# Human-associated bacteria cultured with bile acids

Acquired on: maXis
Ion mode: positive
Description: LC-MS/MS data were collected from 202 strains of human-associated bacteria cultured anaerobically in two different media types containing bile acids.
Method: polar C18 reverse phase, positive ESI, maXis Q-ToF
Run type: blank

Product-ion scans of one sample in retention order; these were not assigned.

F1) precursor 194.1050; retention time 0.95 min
(75.0045) 870, (79.0347) 870, (90.8861) 1151, (92.8848) 844, (107.0306) 7266, (113.9449) 972, (132.8913) 1074, (135.0282) 10000, (137.0096) 946, (145.0006) 870, (151.9307) 1227, (162.8909) 1202, (168.9115) 2174, (170.9282) 742, (186.9266) 1023, (188.9128) 1279, (192.0751) 895, (194.1048) 1355

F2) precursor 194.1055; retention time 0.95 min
(78.9748) 749, (89.9446) 727, (90.8775) 793, (101.9458) 771, (107.0308) 4448, (108.0352) 771, (118.9281) 793, (134.9087) 947, (134.9251) 771, (135.0276) 10000, (136.0281) 1035, (136.9398) 1101, (137.0329) 881, (138.9476) 1035, (152.9179) 1410, (167.9008) 1234, (170.9631) 1763, (172.9772) 793

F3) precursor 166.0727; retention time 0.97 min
(84.9401) 10000, (91.0332) 1689, (93.0130) 810, (93.0514) 995, (102.9573) 1343, (103.0376) 3865, (104.8533) 533, (116.9478) 810, (120.0631) 7153, (120.9632) 810, (121.0745) 1065, (123.0628) 741, (124.0275) 764, (126.0605) 741, (136.9363) 1019, (158.9519) 695

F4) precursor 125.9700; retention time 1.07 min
(84.9399) 10000, (86.0374) 714, (91.0355) 992, (102.9539) 873, (105.0493) 893

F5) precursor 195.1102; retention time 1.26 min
(82.9124) 831, (100.0569) 1160, (107.0311) 4858, (108.0383) 1248, (131.0668) 897, (133.9229) 1094, (134.9288) 1248, (135.0291) 10000, (136.0310) 875, (141.9514) 744, (158.9720) 1006, (166.9905) 1072, (168.9116) 1444, (170.9292) 963, (174.9575) 919, (185.9131) 1160, (186.9186) 678, (193.0886) 831

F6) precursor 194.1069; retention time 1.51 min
(84.9396) 2426, (107.0305) 8423, (118.8961) 1167, (130.9478) 755, (135.0278) 10000, (136.0294) 755, (138.0940) 595, (148.0529) 1213, (150.9196) 778, (150.9680) 641, (158.9036) 778, (158.9814) 1053, (160.8941) 504, (162.8811) 1007, (162.8994) 1007, (186.9194) 1853

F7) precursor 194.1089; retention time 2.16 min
(82.9144) 903, (83.9228) 995, (84.9403) 880, (90.8878) 1157, (105.0525) 1180, (107.0316) 3635, (114.9419) 903, (116.9196) 833, (118.9383) 856, (132.9097) 995, (134.0458) 995, (135.0293) 10000, (136.0315) 903, (152.9140) 810, (153.0567) 1134, (164.9730) 880, (168.9051) 1065, (186.9232) 1065

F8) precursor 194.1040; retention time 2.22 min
(77.0223) 853, (84.9395) 1254, (97.9866) 547, (100.9239) 507, (105.0422) 560, (107.0317) 8892, (128.8761) 520, (133.0441) 493, (135.0287) 10000, (136.0310) 2147, (136.9099) 493, (141.1216) 587, (152.9313) 653, (156.9125) 800, (160.8921) 867, (170.9520) 760, (178.1159) 573, (194.1040) 667

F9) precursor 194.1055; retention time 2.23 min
(82.9127) 310, (83.9106) 941, (84.9401) 372, (92.0307) 372, (106.9450) 320, (107.0314) 10000, (108.0340) 1241, (116.9447) 341, (121.0121) 341, (135.0278) 9399, (136.0389) 445, (136.8894) 548, (141.0390) 465, (149.0072) 527, (153.9539) 341, (178.9411) 393, (179.8640) 414, (194.1066) 786

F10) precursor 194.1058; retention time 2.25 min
(107.0314) 5728, (108.0337) 513, (124.0169) 331, (135.0284) 10000, (136.0304) 535, (137.0768) 309, (154.9311) 348, (194.1051) 1334

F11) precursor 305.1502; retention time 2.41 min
(75.0339) 1093, (84.0611) 2375, (112.0717) 1829, (130.0459) 950, (164.9103) 950, (197.1172) 1140, (201.0856) 1331, (206.8649) 974, (237.8881) 1093, (240.8951) 1212, (241.9165) 1378, (258.0975) 1259, (258.9663) 998, (259.0733) 1045, (263.8968) 1116, (270.9099) 1378, (275.1893) 1306, (305.1486) 10000

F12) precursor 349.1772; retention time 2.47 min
(82.9245) 753, (155.9578) 920, (195.1041) 816, (205.0269) 900, (210.9072) 837, (226.9698) 795, (235.0668) 900, (251.8385) 795, (263.0537) 1067, (270.9170) 858, (274.9857) 1130, (276.8644) 941, (307.7971) 816, (311.8261) 1088, (318.9297) 963, (323.8439) 941, (347.0717) 941, (349.1748) 10000

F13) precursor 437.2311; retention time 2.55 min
(96.0174) 1017, (110.0650) 1489, (112.0678) 1088, (199.0814) 969, (201.0360) 993, (220.9022) 1300, (222.9326) 922, (240.9348) 1040, (242.8611) 945, (247.1176) 969, (252.9052) 1040, (332.0176) 1064, (357.0121) 1158, (360.8586) 945, (370.2977) 945, (397.8871) 969, (408.9101) 1277, (437.2313) 10000

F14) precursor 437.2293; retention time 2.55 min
(84.0592) 1040, (129.0883) 955, (130.0902) 641, (158.9479) 627, (196.9331) 612, (229.0385) 598, (249.9892) 670, (264.9201) 627, (265.0295) 641, (279.9041) 656, (280.9038) 612, (306.9296) 840, (314.1897) 641, (320.9850) 769, (331.8461) 670, (355.9775) 670, (397.8894) 741, (437.2325) 10000

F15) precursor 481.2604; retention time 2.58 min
(87.0248) 782, (103.0364) 782, (129.0845) 1126, (180.0906) 820, (198.9888) 878, (209.9471) 1050, (214.9040) 954, (240.8380) 782, (256.9547) 1126, (288.9087) 916, (350.2015) 974, (350.8826) 859, (369.8667) 1050, (417.9271) 1260, (423.8624) 1317, (449.9449) 820, (465.1987) 878, (481.2572) 10000

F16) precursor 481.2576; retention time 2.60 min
(82.9259) 773, (86.0785) 1107, (117.9779) 981, (207.1657) 773, (216.0881) 1566, (227.0848) 1378, (254.8364) 1169, (258.1082) 1002, (294.8714) 710, (310.1552) 898, (319.3369) 1148, (330.9909) 751, (350.7379) 1294, (352.8793) 1044, (365.0338) 1294, (421.7159) 773, (478.1593) 731, (481.2574) 10000

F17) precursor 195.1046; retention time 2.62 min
(84.9412) 1106, (95.0427) 900, (98.0424) 711, (107.0305) 6777, (111.0054) 932, (124.0920) 679, (135.0286) 10000, (136.0347) 837, (136.0953) 632, (137.9891) 727, (152.0888) 632, (152.9317) 790, (154.0549) 916, (165.9668) 790, (172.9052) 600, (174.9624) 822, (175.9519) 600, (188.9100) 600

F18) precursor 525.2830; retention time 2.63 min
(86.0778) 1544, (110.0534) 1240, (118.0453) 988, (134.9842) 1038, (175.0367) 1165, (180.0676) 1114, (183.1391) 2126, (219.8921) 1544, (282.1336) 1266, (285.0898) 1038, (322.8239) 1063, (364.8330) 937, (367.9464) 1393, (407.7777) 1114, (442.9498) 1316, (463.8416) 962, (474.8370) 1215, (525.2886) 10000

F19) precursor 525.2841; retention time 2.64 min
(214.9150) 1240, (234.8720) 911, (250.9353) 1063, (257.1927) 1114, (270.0630) 911, (300.1402) 1140, (306.8802) 1013, (333.1344) 1063, (404.8038) 1063, (406.8246) 1165, (433.2764) 988, (433.4359) 1316, (436.9103) 911, (438.2891) 861, (463.7378) 1190, (468.1979) 1038, (498.8874) 911, (525.2887) 10000

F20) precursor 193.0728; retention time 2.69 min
(77.0181) 855, (80.9721) 794, (107.0309) 6152, (108.0401) 1691, (116.9254) 896, (116.9531) 1569, (120.9351) 794, (126.9837) 896, (135.0287) 10000, (136.0322) 1548, (136.9413) 896, (137.0824) 1508, (150.9026) 815, (150.9521) 1039, (156.9917) 876, (161.9151) 957, (168.9094) 1161, (171.0596) 1059

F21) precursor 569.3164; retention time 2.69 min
(84.0626) 1028, (110.0553) 593, (138.0367) 850, (189.0767) 593, (232.9718) 1047, (233.0629) 731, (235.9325) 712, (271.1109) 613, (272.1562) 712, (284.1152) 771, (336.8429) 692, (361.3437) 1245, (364.0446) 613, (428.8057) 969, (454.8268) 969, (462.8636) 712, (479.1424) 712, (569.3133) 10000

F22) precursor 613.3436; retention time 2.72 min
(86.0818) 2146, (120.0660) 1859, (129.0865) 1256, (130.0874) 2382, (156.9999) 1125, (247.1407) 1414, (256.1052) 1283, (293.1154) 1125, (300.8829) 1335, (304.1815) 1230, (337.1443) 1125, (396.8677) 1439, (460.9616) 1178, (464.1962) 1466, (468.8384) 1178, (488.7878) 1439, (506.7289) 1283, (613.3371) 10000

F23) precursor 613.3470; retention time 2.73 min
(84.0624) 2047, (129.0841) 2566, (145.0392) 2332, (155.0688) 1010, (188.1335) 1191, (259.0237) 1036, (382.9225) 2124, (384.0990) 958, (384.1622) 1088, (445.0513) 1010, (446.9743) 1450, (455.7862) 1295, (468.6734) 1140, (514.9607) 1166, (536.8187) 1062, (565.3875) 1140, (610.3314) 1425, (613.3429) 10000

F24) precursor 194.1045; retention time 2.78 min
(77.0182) 555, (84.9437) 832, (92.0250) 815, (97.9729) 970, (101.9451) 884, (107.0314) 7329, (108.0351) 832, (131.9151) 815, (135.0284) 10000, (136.0303) 1005, (142.9869) 849, (146.9463) 815, (149.1665) 676, (150.9903) 659, (176.9302) 589, (181.0498) 710, (189.2138) 988, (194.1073) 780

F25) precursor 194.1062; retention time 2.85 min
(84.9384) 926, (97.9723) 579, (105.0172) 622, (107.0315) 10000, (108.0362) 1332, (120.0328) 564, (131.9039) 796, (132.9062) 637, (132.9561) 564, (135.0285) 5933, (136.0297) 550, (141.9438) 897, (146.0653) 724, (151.0043) 536, (162.9040) 622, (168.0422) 564, (170.9491) 1013, (174.9667) 536

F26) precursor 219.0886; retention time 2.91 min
(84.9393) 10000, (88.0550) 4679, (102.9531) 4247, (106.0683) 3602, (107.0759) 2527, (116.9698) 2741, (143.0242) 2795, (145.0000) 2313, (145.9678) 2259, (158.9815) 2473, (161.0320) 2473, (164.9679) 3226, (170.9531) 2259, (172.9443) 2313, (178.9902) 2903, (187.9369) 3656, (200.1881) 3440, (217.0246) 2527

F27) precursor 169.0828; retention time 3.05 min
(81.0495) 1116, (81.9405) 487, (84.0612) 550, (84.9024) 519, (84.9403) 10000, (85.9469) 472, (85.9929) 818, (88.9616) 959, (93.0538) 613, (96.9883) 786, (97.0032) 833, (98.9704) 723, (109.0083) 865, (112.9484) 849, (142.9843) 1053, (159.0200) 692, (160.8962) 550, (166.9048) 770

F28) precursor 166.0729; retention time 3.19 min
(77.0203) 644, (79.0333) 1444, (84.9400) 10000, (91.0360) 549, (103.0393) 597, (109.0555) 628, (112.9476) 675, (120.0632) 1727, (121.0694) 502, (124.0737) 1538, (125.9754) 832, (139.1064) 549, (140.9362) 549, (141.0525) 675

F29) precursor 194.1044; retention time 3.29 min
(81.9400) 541, (84.9416) 714, (93.0488) 587, (95.0308) 426, (107.0316) 7222, (108.0356) 518, (118.9097) 403, (120.0632) 484, (130.9187) 622, (135.0284) 10000, (136.0879) 449, (145.9212) 553, (161.0443) 438, (188.9845) 507, (194.1053) 1279

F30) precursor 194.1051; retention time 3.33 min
(77.9856) 694, (80.9713) 552, (83.9299) 510, (84.9186) 963, (93.0374) 637, (107.0318) 5664, (108.9681) 708, (124.0930) 652, (134.0771) 538, (135.0285) 10000, (135.0761) 510, (141.0080) 524, (166.9371) 552, (168.9090) 1133, (170.9489) 609, (181.0896) 878, (188.9197) 581, (194.1071) 609

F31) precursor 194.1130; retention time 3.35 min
(76.9067) 1714, (84.9386) 939, (98.9663) 1010, (105.0513) 1080, (106.0502) 1127, (107.0319) 10000, (107.0673) 916, (108.0350) 1338, (123.0741) 869, (125.0912) 1033, (128.9707) 869, (131.9916) 1174, (135.0257) 9224, (135.0788) 1127, (136.0339) 3240, (138.9267) 1033, (164.0292) 986, (179.0520) 1104

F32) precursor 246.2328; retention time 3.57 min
(88.0565) 1798, (98.0433) 264, (102.0720) 465, (106.0692) 2013, (112.8875) 282, (130.9202) 260, (131.0677) 242, (154.0560) 201, (166.9886) 336, (184.1970) 394, (197.9215) 215, (202.9873) 286, (203.2111) 210, (211.9895) 242, (216.1152) 201, (228.2232) 2152, (231.0078) 210, (246.2317) 10000

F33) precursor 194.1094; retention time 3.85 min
(79.0339) 774, (89.0210) 629, (106.9629) 613, (107.0314) 2725, (118.0226) 645, (133.0502) 532, (134.9250) 532, (135.0285) 10000, (136.0313) 1259, (136.0687) 419, (162.9924) 419, (166.0650) 661, (172.9237) 484, (174.8874) 758, (175.0593) 581

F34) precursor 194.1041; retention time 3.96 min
(77.0190) 847, (84.9360) 793, (92.8821) 1153, (105.0284) 811, (107.0326) 8379, (108.0339) 1081, (111.0348) 612, (118.9322) 793, (120.0635) 576, (135.0078) 1063, (135.0281) 10000, (147.0211) 847, (154.0594) 721, (167.8995) 486, (177.0746) 594, (186.9200) 504

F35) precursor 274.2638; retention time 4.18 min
(85.0812) 407, (87.9180) 345, (88.0554) 1786, (102.0722) 760, (106.0692) 1123, (107.0705) 424, (135.9899) 345, (158.9125) 451, (174.8836) 327, (182.9420) 336, (186.9016) 354, (194.9404) 513, (212.2246) 363, (214.0449) 363, (215.9597) 336, (230.2223) 460, (256.2524) 831, (274.2663) 10000

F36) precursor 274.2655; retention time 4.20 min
(85.0814) 91, (88.0565) 1266, (102.0739) 501, (103.0757) 94, (106.0693) 1973, (136.9090) 71, (158.9159) 111, (212.2238) 110, (230.2390) 281, (256.2550) 1592, (257.2551) 382, (274.2655) 10000

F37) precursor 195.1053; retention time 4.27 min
(81.9931) 596, (100.0591) 679, (107.0312) 6641, (108.0346) 563, (117.9154) 596, (124.0918) 646, (135.0296) 10000, (136.0337) 1490, (138.9450) 662, (139.0032) 513, (167.9022) 729, (170.8995) 646, (170.9506) 629, (195.1071) 530

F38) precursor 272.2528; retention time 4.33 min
(88.0555) 4563, (91.0409) 1340, (100.0594) 953, (102.0732) 2886, (106.0667) 5723, (155.9878) 1057, (159.0278) 1185, (188.9037) 1289, (208.9058) 1753, (214.2005) 1160, (215.0639) 1366, (228.0685) 1031, (254.2404) 7656, (255.8687) 1031, (256.2528) 10000, (257.2577) 1495, (262.9230) 876, (270.3014) 902

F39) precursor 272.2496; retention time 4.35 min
(88.0568) 2869, (98.9659) 730, (100.0554) 2817, (104.0527) 1205, (106.0695) 2920, (122.0273) 798, (141.0750) 747, (178.9195) 984, (180.0125) 815, (212.2305) 1053, (213.9839) 849, (220.0856) 934, (225.2385) 781, (254.2392) 10000, (255.2404) 2139, (256.2559) 2783, (257.2544) 798, (272.2484) 5469

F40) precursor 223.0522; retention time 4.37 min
(75.0009) 817, (84.9439) 787, (91.0395) 892, (96.9205) 711, (97.9511) 878, (135.0305) 1165, (137.9452) 771, (150.8763) 756, (151.0056) 1422, (169.0232) 1619, (175.0218) 771, (190.9882) 7065, (191.9875) 711, (194.9817) 1044, (207.0214) 8379, (208.0224) 1453, (209.0031) 10000, (209.9957) 832

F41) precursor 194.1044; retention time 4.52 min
(88.9183) 537, (95.0309) 711, (98.0430) 695, (99.0469) 948, (105.0279) 600, (107.0314) 9004, (110.9044) 537, (113.9205) 600, (123.0754) 648, (135.0276) 10000, (135.0747) 790, (136.0318) 1454, (140.9401) 1042, (148.9529) 743, (166.9512) 569, (170.9363) 711, (176.8919) 663, (194.1063) 537

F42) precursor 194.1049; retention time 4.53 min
(76.9063) 502, (79.0339) 1052, (96.9881) 442, (105.0529) 526, (107.0321) 8472, (108.0359) 1003, (108.9415) 526, (109.0609) 490, (128.9268) 430, (132.0719) 573, (135.0287) 10000, (136.0311) 2043, (150.9215) 478, (151.0746) 550, (152.9235) 562, (168.8929) 526, (190.9874) 442, (194.1056) 860

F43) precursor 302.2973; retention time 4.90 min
(84.9386) 289, (88.0564) 1212, (100.9281) 326, (106.0682) 298, (118.9014) 280, (156.0724) 494, (158.9122) 335, (176.0667) 447, (178.8749) 447, (232.9389) 438, (250.9017) 382, (254.0415) 447, (277.0993) 326, (281.0341) 242, (282.0341) 335, (284.2884) 1621, (288.1468) 429, (302.2972) 10000

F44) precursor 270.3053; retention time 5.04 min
(84.9388) 894, (88.0549) 633, (99.0644) 782, (100.0951) 726, (102.0747) 615, (103.1107) 615, (114.9041) 1043, (151.1320) 596, (158.1794) 950, (158.9130) 1173, (170.9846) 894, (186.2071) 3799, (188.2195) 633, (202.1001) 894, (202.9510) 596, (236.0569) 652, (263.0863) 652, (270.3054) 10000

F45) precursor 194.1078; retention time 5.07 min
(79.0338) 506, (98.9671) 443, (107.0309) 2822, (116.0313) 608, (122.0697) 468, (132.9528) 506, (135.0277) 10000, (136.0313) 1431, (142.9720) 696, (155.9605) 316, (160.0803) 608, (160.8991) 608

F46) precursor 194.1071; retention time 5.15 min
(77.0218) 509, (79.0359) 509, (81.0506) 564, (82.9142) 495, (98.0448) 1128, (98.9598) 578, (106.0332) 605, (107.0318) 7222, (108.0346) 922, (135.0283) 10000, (135.0774) 536, (136.0316) 1472, (139.0711) 413, (159.9641) 674, (194.1093) 880

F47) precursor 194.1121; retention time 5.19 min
(77.0185) 781, (98.0426) 679, (98.9666) 374, (107.0313) 4211, (118.9069) 1138, (132.9493) 611, (135.0304) 10000, (136.0323) 3157, (137.0859) 374, (143.0597) 713, (153.0404) 696, (159.0271) 526, (170.9518) 611, (181.0265) 594

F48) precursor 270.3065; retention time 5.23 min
(84.9402) 126, (85.0836) 229, (89.0434) 76, (99.9667) 78, (100.0958) 237, (101.0045) 74, (102.1104) 331, (107.0701) 149, (147.9659) 142, (184.1942) 180, (186.2091) 2401, (187.0850) 79, (187.2119) 564, (188.2186) 93, (190.8890) 95, (214.1239) 78, (270.3066) 10000

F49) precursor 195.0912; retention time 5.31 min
(77.0188) 1050, (79.0339) 764, (94.0187) 632, (95.0280) 823, (98.0422) 800, (103.9391) 418, (107.0300) 2399, (114.9002) 442, (118.0444) 370, (121.0056) 370, (135.0088) 561, (135.0288) 10000, (135.0633) 430, (136.0316) 2303, (136.9112) 525, (140.9523) 489, (167.0514) 465, (168.9658) 394

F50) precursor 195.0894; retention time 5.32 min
(91.0337) 621, (95.0306) 1799, (100.9208) 637, (106.0450) 748, (107.0306) 844, (109.0476) 573, (109.0817) 446, (121.0151) 1449, (135.0311) 10000, (136.8632) 573, (146.0383) 446, (148.9751) 573, (149.0907) 573, (154.0533) 669, (154.1126) 748, (169.1268) 923, (174.0312) 669

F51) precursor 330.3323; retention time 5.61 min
(88.0556) 1920, (96.0242) 586, (100.0290) 820, (106.0698) 1218, (131.8918) 843, (137.0423) 960, (176.9256) 820, (192.9254) 960, (211.0246) 515, (219.1253) 1077, (225.0273) 679, (264.9202) 750, (303.1454) 960, (312.3237) 2178, (330.3334) 10000

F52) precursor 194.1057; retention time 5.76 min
(98.9682) 1077, (100.0060) 662, (105.0515) 870, (107.0326) 4451, (108.0357) 1449, (121.0747) 1118, (124.1003) 662, (135.0289) 10000, (135.0568) 621, (136.0311) 911, (137.9510) 724, (149.0915) 662, (174.1120) 870, (192.1620) 435, (194.1054) 1345

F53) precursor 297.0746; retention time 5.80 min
(83.0655) 1124, (84.9404) 885, (90.9569) 2009, (123.0994) 1148, (140.8983) 2057, (186.2081) 2321, (186.9073) 1483, (187.2135) 981, (248.9760) 1339, (254.9556) 1316, (265.0126) 3062, (266.0037) 1268, (266.9934) 3037, (267.9936) 2822, (281.0436) 4905, (282.0379) 1555, (283.0219) 10000, (285.1085) 885

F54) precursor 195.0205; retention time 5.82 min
(75.0089) 552, (91.0335) 694, (107.0323) 4575, (108.0354) 1294, (134.0642) 820, (135.0290) 10000, (136.0303) 1483, (148.9783) 489

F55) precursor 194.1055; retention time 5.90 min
(96.0296) 535, (107.0313) 6562, (111.0596) 693, (118.9325) 578, (135.0284) 10000, (136.0349) 419, (138.0313) 564, (176.8829) 390

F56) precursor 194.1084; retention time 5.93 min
(81.0136) 524, (107.0313) 6006, (108.0347) 768, (126.9789) 541, (134.9633) 646, (135.0280) 10000, (140.9349) 576, (152.0909) 715, (155.9592) 471

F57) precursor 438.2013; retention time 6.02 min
(90.9571) 5690, (128.9364) 9306, (175.0169) 6379, (217.1911) 5863, (227.0535) 4484, (232.8967) 8105, (232.9616) 5516, (259.0969) 6032, (299.8850) 5690, (302.9239) 5173, (342.8752) 4653, (343.1988) 10000, (373.2002) 6722, (399.7874) 8448, (401.0147) 8968, (417.1854) 4827, (435.2689) 5000

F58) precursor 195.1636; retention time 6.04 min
(84.9404) 647, (100.0560) 426, (103.0366) 694, (107.0313) 6182, (121.0230) 631, (122.0159) 426, (123.0616) 552, (124.0698) 426, (132.9781) 710, (135.0276) 10000, (136.0330) 1924, (139.0952) 1530, (154.0630) 662

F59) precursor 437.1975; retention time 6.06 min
(86.8756) 957, (118.9553) 861, (120.9729) 981, (123.0646) 981, (128.9407) 1100, (161.0043) 981, (197.0183) 814, (200.9285) 837, (204.9286) 765, (207.0472) 1220, (211.0431) 1244, (234.9148) 1172, (280.8858) 742, (337.1668) 814, (339.2961) 1005, (371.2582) 909, (435.2730) 909, (437.1918) 10000

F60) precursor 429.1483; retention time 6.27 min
(90.9579) 10000, (128.9362) 511, (129.0868) 872, (139.0753) 1255, (158.9518) 4341, (159.9524) 830, (172.9644) 745, (204.9155) 745, (226.9420) 2256, (228.8803) 851, (250.9290) 872, (284.9835) 660, (311.2920) 1469, (325.1212) 979, (343.1241) 596
